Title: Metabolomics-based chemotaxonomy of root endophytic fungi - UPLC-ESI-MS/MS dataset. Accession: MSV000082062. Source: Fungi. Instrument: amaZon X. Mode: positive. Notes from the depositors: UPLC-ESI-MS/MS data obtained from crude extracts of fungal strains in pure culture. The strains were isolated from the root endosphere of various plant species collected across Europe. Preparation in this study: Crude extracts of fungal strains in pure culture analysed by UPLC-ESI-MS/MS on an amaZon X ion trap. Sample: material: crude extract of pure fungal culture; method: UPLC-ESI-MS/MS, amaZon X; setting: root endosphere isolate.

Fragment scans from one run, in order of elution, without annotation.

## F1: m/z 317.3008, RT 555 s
143.178=0.090 187.134=0.095 216.978=0.079 236.897=0.073 259.165=0.071 270.071=0.090 279.223=0.073 280.325=0.109 297.188=0.275 298.208=0.852 299.101=1.000 299.299=0.115 300.152=0.225 315.115=0.116

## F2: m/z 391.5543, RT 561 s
265.154=0.146 272.178=0.135 305.198=0.309 317.187=0.511 318.205=0.319 319.209=0.126 321.164=0.207 347.107=0.123 347.401=0.143 359.134=0.353 363.147=0.170 369.030=0.205 373.247=1.000 375.226=0.295

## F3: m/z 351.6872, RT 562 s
135.171=0.079 149.146=0.099 161.132=0.078 163.098=0.089 179.167=1.000 180.180=0.145 185.113=0.066 189.082=0.066 241.130=0.067 243.155=0.099 259.140=0.077 261.226=0.081 277.164=0.843 278.152=0.116

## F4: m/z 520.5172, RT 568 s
184.080=1.000 185.065=0.045 502.272=0.816 503.294=0.174 504.205=0.040

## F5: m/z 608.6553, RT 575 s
332.082=0.035 433.211=0.049 467.241=0.222 468.258=0.042 481.252=0.035 494.259=0.089 495.129=0.028 496.205=0.034 523.273=0.048 564.342=0.041 580.290=1.000 581.286=0.482 582.286=0.059 590.229=0.056

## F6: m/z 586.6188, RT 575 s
374.193=0.259 428.302=0.096 439.307=0.167 445.342=0.138 459.218=0.096 473.210=0.980 474.206=0.205 487.230=0.449 488.284=0.212 540.844=0.088 541.256=0.559 542.287=0.247 558.305=1.000 559.304=0.288

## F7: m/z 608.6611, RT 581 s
313.158=0.051 318.245=0.160 319.208=0.146 332.144=0.068 467.281=0.191 468.312=0.051 481.329=0.065 494.261=0.084 495.267=0.048 572.230=0.119 580.337=1.000 581.347=0.322 582.305=0.074 590.211=0.060

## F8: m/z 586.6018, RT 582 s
319.163=0.162 360.169=0.167 439.308=0.253 445.252=0.202 459.324=0.163 473.241=1.000 474.210=0.394 487.249=0.505 488.215=0.157 541.255=0.695 558.322=0.892 559.353=0.303 568.231=0.187 569.146=0.176

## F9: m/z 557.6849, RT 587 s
197.152=0.072 255.229=0.063 387.339=0.095 415.362=0.090 503.347=0.156 521.367=0.841 522.324=0.272 522.500=0.107 523.383=0.101 538.369=0.066 539.377=1.000 539.943=0.087 540.445=0.356 541.421=0.070

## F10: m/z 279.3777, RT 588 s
109.147=0.363 123.113=0.299 137.138=0.479 151.103=0.286 161.146=0.256 165.152=0.248 173.141=0.299 187.147=0.307 191.148=0.255 209.099=0.364 219.204=0.206 223.135=0.258 243.181=1.000 261.175=0.706

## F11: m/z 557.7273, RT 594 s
279.148=0.204 349.148=0.162 353.170=0.658 471.087=0.164 494.149=0.228 513.064=0.187 521.362=0.359 522.310=0.304 538.174=0.458 539.171=1.000 539.431=0.419 540.286=0.722 541.054=0.389 541.310=0.428

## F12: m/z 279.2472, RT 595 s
107.145=0.076 135.159=0.234 137.177=0.068 149.185=0.179 161.160=0.107 163.165=0.077 179.143=1.000 180.126=0.198 195.147=0.083 221.162=0.089 241.151=0.104 243.183=0.088 259.168=0.245 261.190=0.085

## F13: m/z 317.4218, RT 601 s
117.052=0.369 139.960=0.339 160.178=0.335 205.211=0.224 219.053=0.190 243.083=0.106 245.213=0.248 256.179=0.140 263.179=0.490 297.990=0.186 299.334=1.000 300.239=0.137 304.960=0.328 309.177=0.132

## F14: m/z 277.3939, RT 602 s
109.126=0.068 121.101=0.096 135.142=0.172 149.129=0.210 161.140=0.109 163.173=0.066 175.121=0.082 179.123=1.000 180.036=0.126 185.208=0.065 221.100=0.067 235.158=0.096 241.119=0.145 259.189=0.203

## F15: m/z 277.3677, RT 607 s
121.140=0.352 147.150=0.460 149.125=0.604 161.119=0.508 163.157=0.481 165.139=0.652 171.133=0.463 175.129=0.382 179.151=0.692 207.088=0.396 221.119=0.305 231.122=0.479 241.181=0.970 259.186=1.000

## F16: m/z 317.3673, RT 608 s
142.179=0.095 166.986=0.108 172.834=0.213 176.928=0.179 190.959=0.119 238.211=0.228 245.053=0.704 261.272=0.444 277.174=0.073 278.053=0.318 285.959=0.387 297.116=0.450 298.209=0.188 305.107=1.000

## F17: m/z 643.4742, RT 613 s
348.114=1.000 349.115=0.808 350.144=0.483 351.120=0.987 366.110=0.140 563.238=0.879 564.217=0.734 565.186=0.997 571.150=0.259 572.247=0.140 624.279=0.433 625.307=0.200 626.195=0.813 627.223=0.214

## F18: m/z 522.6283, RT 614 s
184.068=1.000 185.075=0.058 301.116=0.047 351.042=0.043 407.249=0.054 476.156=0.075 477.203=0.062 485.295=0.054 495.212=0.074 503.101=0.079 503.310=0.078 504.281=0.809 505.297=0.306 506.199=0.074

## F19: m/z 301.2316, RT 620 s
157.053=0.127 163.112=0.127 200.093=0.192 245.026=0.998 246.055=0.193 252.179=0.120 256.241=0.539 256.986=0.192 261.022=0.119 272.999=0.169 281.139=0.406 282.125=0.315 282.996=0.147 299.323=1.000

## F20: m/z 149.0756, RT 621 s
121.896=0.197 130.928=1.000

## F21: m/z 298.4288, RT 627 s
163.138=0.214 164.022=0.110 180.044=0.403 181.053=0.100 194.084=0.097 197.176=0.093 208.997=0.113 261.178=0.190 263.195=0.452 270.147=0.240 279.153=1.000 279.261=0.319 279.721=0.595 280.288=0.158

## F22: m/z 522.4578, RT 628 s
184.076=0.476 305.087=0.360 306.205=0.091 335.236=0.111 458.198=0.101 461.270=0.100 463.250=0.127 479.173=0.089 487.201=0.096 503.143=0.265 503.383=0.129 504.279=1.000 505.225=0.664 506.302=0.106

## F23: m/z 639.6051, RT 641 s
243.102=0.275 259.072=0.086 271.179=0.258 287.095=0.262 375.201=0.439 376.198=0.122 391.097=0.129 419.189=0.122 513.192=0.438 514.194=0.196 553.198=1.000 554.231=0.609 555.284=0.081 567.169=0.078

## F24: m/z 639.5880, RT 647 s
243.046=0.127 271.097=0.251 287.103=0.256 375.154=0.425 376.194=0.197 391.118=0.280 513.182=0.993 514.198=0.381 527.271=0.139 553.209=1.000 554.247=0.406 621.164=0.173 622.198=0.210 623.102=0.126

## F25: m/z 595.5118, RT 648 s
199.140=0.131 243.063=0.237 259.087=0.196 271.180=0.144 315.145=0.140 331.099=0.326 347.149=0.314 375.163=0.389 469.210=1.000 470.204=0.371 509.215=0.980 510.159=0.437 577.224=0.213 579.168=0.196

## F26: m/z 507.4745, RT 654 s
155.123=0.088 171.024=0.067 243.051=0.175 254.244=0.083 259.132=0.089 287.060=0.075 349.097=0.099 381.168=1.000 382.110=0.126 392.280=0.070 393.257=0.104 421.228=0.207 462.154=0.069 463.167=0.067

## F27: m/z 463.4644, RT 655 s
199.055=0.107 215.066=0.108 283.118=0.056 306.235=0.057 337.090=1.000 338.094=0.211 377.136=0.113 384.325=0.111 385.250=0.082 416.049=0.058 443.266=0.110 444.289=0.099 445.270=0.090 447.228=0.270

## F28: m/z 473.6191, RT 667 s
285.166=0.155 337.116=0.167 413.036=0.152 429.281=0.362 433.111=0.137 433.331=0.146 434.741=0.183 437.239=0.348 453.147=0.181 454.255=0.357 455.224=1.000 456.206=0.238 457.209=0.305 457.382=0.174

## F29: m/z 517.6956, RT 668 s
335.153=0.185 359.178=0.200 372.211=0.168 400.793=0.173 405.948=0.204 417.184=0.220 427.155=0.166 442.164=0.171 473.280=0.212 498.210=0.423 498.990=0.237 499.238=1.000 500.107=0.391 500.305=0.241

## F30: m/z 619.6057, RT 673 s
499.364=1.000 500.323=0.360 501.318=0.057 515.322=0.031 539.285=0.122 540.293=0.044

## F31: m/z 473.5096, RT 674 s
330.079=0.305 361.322=0.157 385.220=0.156 407.296=0.193 410.133=0.164 424.257=0.175 433.089=0.302 437.317=0.430 438.291=0.286 441.316=0.201 454.235=0.931 455.210=1.000 456.355=0.404 471.243=0.156

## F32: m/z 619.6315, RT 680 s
361.085=0.023 422.178=0.027 499.326=1.000 500.343=0.363 501.367=0.042 539.314=0.150 540.345=0.032 558.835=0.040 572.215=0.023 576.317=0.038 579.368=0.024 600.032=0.044 600.377=0.034 602.368=0.026

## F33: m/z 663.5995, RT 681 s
336.109=0.039 499.288=0.029 543.335=1.000 544.301=0.452 545.328=0.065 549.174=0.094 550.219=0.029 559.428=0.027 583.352=0.124 584.360=0.038 607.202=0.065 607.417=0.028 608.320=0.041 644.449=0.031

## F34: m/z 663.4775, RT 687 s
336.198=0.452 337.113=0.196 436.145=0.139 449.207=0.381 543.349=0.593 544.339=0.442 549.321=1.000 550.280=0.441 551.214=0.323 552.243=0.214 563.390=0.126 607.349=0.431 608.262=0.179 644.344=0.141

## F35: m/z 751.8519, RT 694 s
733.595=1.000

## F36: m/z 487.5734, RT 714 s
211.991=0.261 344.326=0.678 387.182=0.260 405.007=0.232 427.211=0.514 428.198=0.280 429.268=0.291 442.263=0.276 453.072=0.485 466.253=0.802 468.153=0.465 469.140=1.000 470.196=0.331 471.158=0.325

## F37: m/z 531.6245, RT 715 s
317.139=0.691 397.182=0.583 417.298=0.591 433.119=0.582 477.374=0.553 487.235=0.934 495.197=0.380 496.227=0.517 512.166=0.382 512.975=0.471 513.266=1.000 514.234=0.658 515.016=0.375 521.930=0.542

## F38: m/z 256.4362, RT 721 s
100.113=0.089 109.136=0.068 135.158=0.158 139.145=0.087 161.159=0.093 163.202=0.206 171.100=0.191 172.119=0.089 173.100=0.114 185.096=0.101 196.174=0.067 197.075=0.072 219.194=0.329 237.203=1.000

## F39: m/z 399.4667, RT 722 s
187.053=0.121 214.086=0.175 243.177=0.158 272.989=0.143 285.164=0.105 295.303=0.112 311.172=0.124 313.167=0.316 317.094=0.171 364.183=0.178 379.371=0.298 380.329=1.000 381.334=0.342 388.095=0.091

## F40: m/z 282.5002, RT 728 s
123.130=0.056 125.125=0.061 128.163=0.050 135.161=0.171 149.172=0.164 151.139=0.066 163.130=0.158 177.210=0.090 184.221=0.053 191.192=0.084 247.227=1.000 248.238=0.179 265.226=0.730 266.220=0.132

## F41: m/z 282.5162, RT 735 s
111.128=0.071 121.165=0.074 135.129=0.143 137.123=0.067 149.159=0.180 163.137=0.126 177.111=0.076 191.234=0.091 205.164=0.060 212.185=0.059 247.204=1.000 248.187=0.175 265.247=0.957 266.234=0.072

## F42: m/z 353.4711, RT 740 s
151.049=0.380 221.209=0.322 275.116=0.659 292.991=0.304 299.239=0.089 311.084=0.107 312.899=0.889 316.105=0.032 319.178=0.280 335.207=1.000 336.359=0.648

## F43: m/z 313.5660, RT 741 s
109.126=0.582 123.137=0.598 125.138=0.321 135.084=0.172 137.117=0.130 151.080=0.172 171.170=0.124 173.087=0.134 181.053=0.122 201.120=0.112 239.119=0.424 257.231=1.000 296.831=0.105 298.124=0.121

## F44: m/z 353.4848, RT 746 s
152.146=1.000 213.022=0.788 280.189=0.628 311.080=0.655 317.367=0.601 328.911=0.584 335.162=0.799

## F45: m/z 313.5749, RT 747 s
123.112=0.496 125.136=0.197 151.109=0.216 157.167=0.078 165.071=0.105 177.084=0.113 187.128=0.086 238.793=0.083 239.147=0.523 257.243=1.000 259.959=0.088 276.128=0.100 295.123=0.185 296.285=0.069

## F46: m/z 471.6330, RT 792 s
188.074=1.000 329.094=0.472 332.022=0.302 337.181=0.434 359.209=0.299 361.168=0.403 399.247=0.344 400.241=0.448 413.241=0.530 437.236=0.485 452.164=0.580 452.402=0.528 454.347=0.658 455.383=0.370

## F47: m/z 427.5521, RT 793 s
161.131=0.115 177.041=0.155 199.068=0.102 283.173=0.288 285.200=0.151 299.114=0.159 303.040=0.101 380.231=0.158 381.246=0.164 392.316=0.099 407.290=0.194 408.254=0.199 409.254=1.000 410.230=0.240

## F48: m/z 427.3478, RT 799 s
267.154=0.351 282.133=0.134 285.123=0.273 289.162=0.184 303.205=0.223 325.191=0.284 327.226=0.252 373.351=0.136 381.346=0.144 391.233=0.315 408.267=0.174 409.254=1.000 410.237=0.414 411.227=0.239

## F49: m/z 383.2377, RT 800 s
137.079=0.105 145.139=0.124 295.303=0.110 336.149=0.180 340.072=0.155 341.110=1.000 341.984=0.110 357.710=0.127 359.084=0.258 359.354=0.116 360.045=0.142 363.309=0.323 364.240=0.161 365.183=0.173

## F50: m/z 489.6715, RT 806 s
153.053=0.084 264.892=0.091 375.189=0.677 376.192=0.135 377.236=1.000 378.206=0.379 405.267=0.090 409.117=0.223 433.231=0.105 435.266=0.075 459.155=0.166 466.544=0.075 470.305=0.092 471.186=0.271

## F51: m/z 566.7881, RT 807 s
341.311=0.771 342.333=0.203 359.332=0.045 385.794=0.045 386.324=0.054 387.224=1.000 387.705=0.454 388.191=0.555 388.716=0.176 389.217=0.032 415.148=0.052 489.203=0.030 507.236=0.077 509.139=0.037

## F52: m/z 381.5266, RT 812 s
223.147=0.871 243.178=0.381 267.075=0.337 294.990=1.000 321.085=0.251

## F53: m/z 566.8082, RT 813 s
341.293=0.585 342.268=0.141 359.295=0.039 385.730=0.049 386.237=0.038 387.220=1.000 387.731=0.324 388.215=0.374 388.733=0.122 389.223=0.150 415.144=0.045 417.193=0.033 489.258=0.028 507.216=0.050

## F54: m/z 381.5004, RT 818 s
126.084=0.446 127.109=0.396 145.178=0.410 267.068=1.000 280.074=0.532 337.233=0.498 339.177=0.559 349.334=0.337 352.344=0.572 353.241=0.486 363.060=0.468 363.283=0.458 363.715=0.355 364.298=0.498

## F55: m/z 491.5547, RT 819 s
273.160=0.153 323.247=0.174 369.334=0.143 377.220=0.453 378.221=0.224 379.230=0.387 444.741=0.188 445.392=0.216 449.050=0.159 471.354=0.369 472.369=1.000 473.338=0.359 474.366=0.241 475.383=0.228

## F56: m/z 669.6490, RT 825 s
315.100=0.039 317.211=1.000 318.195=0.252 319.260=0.107 373.208=0.768 374.247=0.168 375.282=0.102 391.221=0.054 557.301=0.111 631.376=0.045 633.322=0.057 651.355=0.095 653.350=0.056 667.377=0.603

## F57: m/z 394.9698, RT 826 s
241.112=0.134 251.173=0.430 267.112=0.127 268.128=0.441 269.184=0.623 271.247=0.141 293.223=0.289 307.198=0.194 311.193=1.000 312.218=0.188 325.228=0.157 335.287=0.143 377.302=0.819 378.271=0.270

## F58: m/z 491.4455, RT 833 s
259.179=0.068 305.272=0.070 377.354=0.269 378.897=0.067 379.325=0.184 380.247=0.080 382.022=0.058 413.265=1.000 433.397=0.071 446.147=0.059 451.025=0.062 461.308=0.184 465.397=0.058 472.567=0.067

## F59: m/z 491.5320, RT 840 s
331.099=0.112 377.257=0.449 378.237=0.170 379.247=1.000 405.340=0.132 413.299=0.716 431.382=0.121 445.234=0.112 461.319=0.127 472.360=0.151 473.350=0.278 474.347=0.319 482.056=0.161 482.329=0.126

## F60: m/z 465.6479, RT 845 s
208.022=0.035 211.959=0.035 351.192=0.614 352.178=0.047 353.189=1.000 354.281=0.135 355.232=0.059 364.303=0.029 367.213=0.043 407.171=0.043 425.491=0.026 431.110=0.038 435.160=0.067 448.249=0.042
